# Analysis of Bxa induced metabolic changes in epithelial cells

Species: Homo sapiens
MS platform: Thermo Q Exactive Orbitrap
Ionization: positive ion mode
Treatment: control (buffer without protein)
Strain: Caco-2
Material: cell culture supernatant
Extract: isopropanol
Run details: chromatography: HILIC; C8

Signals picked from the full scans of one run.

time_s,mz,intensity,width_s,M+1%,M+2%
357,303.057,1.1e5,17,-,-
357,158.027,1.0e5,5,-,-
357,174.014,1.3e5,18,-,-
357,325.039,1.3e5,10,10,-
357,326.212,1.3e5,2,23,-
357,273.160,4.0e4,2,-,-
357,476.063,3.8e4,9,19,-
357,331.109,2.9e4,8,-,-
357,454.081,1.9e4,7,-,-
357,170.081,7.7e4,15,-,-
358,130.159,1.9e5,8,-,-
358,579.427,2.6e4,3,55,-
358,168.077,2.5e4,4,-,-
358,230.248,1.0e5,3,13,-
358,353.223,5.8e4,4,-,-
358,288.124,5.5e4,3,18,-
358,416.374,4.5e4,3,-,-
358,186.222,3.5e4,6,-,-
358,332.316,1.1e5,21,19,-
358,277.090,7.4e4,5,-,-
358,182.081,3.1e4,3,-,-
358,195.036,2.5e4,34,-,-
358,397.213,2.0e4,3,-,-
359,262.038,1.5e5,5,10,4
359,284.332,1.5e5,3,19,-
359,198.081,3.2e4,2,-,-
359,316.332,2.1e4,4,-,-
359,306.002,3.1e4,5,-,-
360,266.075,1.7e5,4,8,-
360,316.310,2.5e4,5,-,-
360,627.088,2.0e4,9,-,-
360,112.051,1.3e5,4,-,-
360,244.093,1.1e5,4,10,-
360,383.197,2.7e4,4,-,-
360,615.456,4.9e4,3,68,-
360,303.884,4.2e4,5,-,-
360,316.333,2.6e4,2,-,-
360,503.096,2.0e4,3,-,-
360,408.788,2.0e4,5,-,-
361,138.066,1.3e5,3,6,-
361,121.966,1.7e5,5,-,-
361,182.985,1.1e5,3,-,-
361,113.964,6.2e4,4,-,-
361,172.956,4.9e4,2,-,-
361,287.889,2.5e4,2,-,-
362,457.090,1.8e5,4,17,45
362,339.207,9.7e4,4,30,-
362,96.056,1.8e4,4,-,-
362,220.069,1.3e5,5,9,-
362,260.009,1.3e5,5,9,40
362,551.017,4.0e4,5,-,-
362,208.170,2.7e4,5,19,-
362,388.343,2.0e4,4,-,-
362,199.085,1.1e5,5,-,-
362,336.217,3.5e4,3,19,-
362,217.155,2.1e4,5,-,-
363,158.027,8.7e4,3,-,-
363,288.280,7.2e4,3,-,-
363,494.812,5.9e4,6,-,-
363,131.930,2.3e4,2,-,-
363,471.796,2.2e4,4,-,-
363,453.786,1.8e4,4,-,-
363,374.327,6.8e4,3,24,-
363,288.281,6.7e4,4,-,-
363,180.102,2.1e4,5,-,-
364,370.041,2.8e4,10,20,-
364,601.440,1.9e4,4,74,-
365,288.300,5.8e4,4,-,-
365,188.152,2.5e4,4,-,-
365,288.303,2.5e4,5,-,-
365,202.180,4.5e4,5,12,-
365,174.185,3.7e4,3,-,-
366,158.027,8.2e4,2,-,-
366,486.307,2.3e4,6,31,-
366,426.213,7.5e4,4,22,-
366,483.088,2.1e4,3,-,-
367,312.196,3.9e4,3,28,-
367,509.292,2.8e4,4,19,-
368,397.081,6.3e4,9,20,-
368,203.139,3.7e4,4,-,-
368,228.269,2.6e4,3,-,-
368,311.176,2.0e4,3,-,-
368,325.113,1.9e4,13,-,-
368,432.281,9.3e4,6,20,-
368,637.469,6.2e4,4,52,-
368,558.307,5.3e4,4,34,-
369,477.171,4.7e4,2,19,-
369,485.200,3.3e4,3,21,-
369,160.043,2.8e4,14,-,-
369,126.066,2.3e4,4,-,-
369,258.109,4.0e4,4,-,-
370,355.113,7.4e4,21,-,-
370,341.223,3.6e4,3,24,-
370,265.112,3.0e4,4,-,-
370,504.317,2.5e4,4,29,-
370,124.087,1.4e5,12,-,-
370,158.027,1.0e5,30,-,-
370,303.884,1.4e5,1,-,-
370,182.985,1.1e5,2,-,-
370,113.964,8.0e4,1,-,-
370,471.796,7.6e4,1,-,-
370,172.956,5.1e4,2,-,-
370,184.986,4.8e4,2,-,-
370,139.988,4.7e4,1,-,-
370,159.969,4.1e4,2,-,-
370,453.786,3.2e4,6,-,-
370,299.889,2.4e4,5,-,-
370,140.996,1.8e4,2,-,-
370,128.951,1.8e4,2,-,-
371,291.116,2.2e4,2,-,-
371,375.099,1.5e5,21,-,-
371,302.269,3.1e4,44,-,-
371,124.087,1.4e5,1,-,-
371,623.955,1.9e4,4,48,-
371,336.228,1.8e4,14,-,-
372,447.055,2.0e4,10,-,-
372,169.986,7.3e4,4,-,-
372,148.004,2.7e4,4,-,-
372,376.102,2.5e4,21,-,-
372,316.983,2.1e4,4,-,-
372,150.058,3.7e4,4,-,-
372,318.149,3.4e4,3,-,-
372,623.453,2.4e4,4,-,-
372,254.949,2.1e4,5,-,-
373,182.985,1.4e5,1,-,-
373,113.964,7.0e4,1,-,-
373,184.986,7.0e4,2,-,-
373,159.969,6.7e4,1,-,-
373,408.788,3.5e4,3,-,-
373,89.507,3.3e4,1,-,-
373,140.962,2.9e4,2,-,-
373,186.981,2.8e4,2,-,-
373,367.202,2.5e4,3,-,-
373,86.060,2.3e4,4,-,-
373,139.963,2.1e4,2,-,-
373,140.996,2.0e4,3,-,-
373,161.970,2.0e4,3,-,-
373,220.968,1.9e4,2,-,-
373,490.302,1.8e4,4,-,-
373,189.997,2.2e4,9,-,-
373,103.956,8.2e4,6,-,-
373,492.817,2.1e4,3,-,-
374,303.884,1.4e5,3,-,-
374,236.939,1.2e5,5,-,-
374,494.812,1.2e5,3,-,-
374,158.961,3.3e4,3,-,-
374,123.964,1.7e5,5,-,-
374,369.384,8.9e4,3,27,-
374,327.207,7.5e4,3,18,-
374,357.968,3.9e4,14,-,-
374,360.150,3.9e4,12,14,-
374,458.883,3.4e4,5,-,-
374,512.103,2.5e4,3,-,-
374,659.482,5.9e4,4,76,-
374,187.999,5.0e4,8,-,-
374,398.994,4.4e4,13,-,-
374,233.915,3.9e4,5,-,-
374,456.885,3.6e4,6,-,-
374,105.954,3.5e4,6,-,-
374,235.913,3.3e4,5,-,-
374,359.966,1.9e4,13,-,-
374,400.993,1.9e4,12,-,-
374,288.281,1.8e4,11,-,-
375,203.053,8.8e4,1,-,-
375,144.081,7.1e4,3,-,-
376,423.064,3.5e4,6,-,-
376,126.066,2.0e4,3,-,-
376,203.081,1.1e5,7,-,-
377,366.109,4.9e4,6,17,-
377,249.135,3.2e4,3,-,-
377,264.096,2.4e4,3,-,-
377,404.301,1.8e4,3,-,-
378,266.173,1.9e4,7,-,-
378,150.128,5.4e4,3,-,-
378,383.116,3.9e4,4,16,-
378,271.274,3.6e4,3,18,-
378,330.166,3.4e4,5,18,-
378,235.079,3.1e4,6,-,-
378,259.202,3.1e4,3,19,-
378,369.218,2.8e4,3,25,-
378,221.092,2.0e4,4,-,-
378,296.186,1.9e4,17,-,-
378,553.460,1.8e4,7,-,-
378,250.178,5.5e4,11,18,-
379,134.032,3.0e4,3,-,-
379,140.143,2.9e4,4,-,-
379,645.466,2.8e4,4,80,-
379,438.298,2.7e4,3,-,-
379,390.285,2.6e4,3,-,-
380,303.884,9.3e4,3,-,-
380,275.009,6.2e4,6,-,-
380,444.223,3.4e4,3,26,-
380,265.130,2.4e4,4,-,-
380,421.233,2.1e4,7,-,-
380,105.070,1.4e5,3,7,-
380,419.063,3.4e4,12,-,-
380,245.075,3.2e4,4,-,-
380,500.839,2.3e4,21,-,-
381,355.202,3.4e4,4,23,-
381,494.812,1.7e5,1,10,-
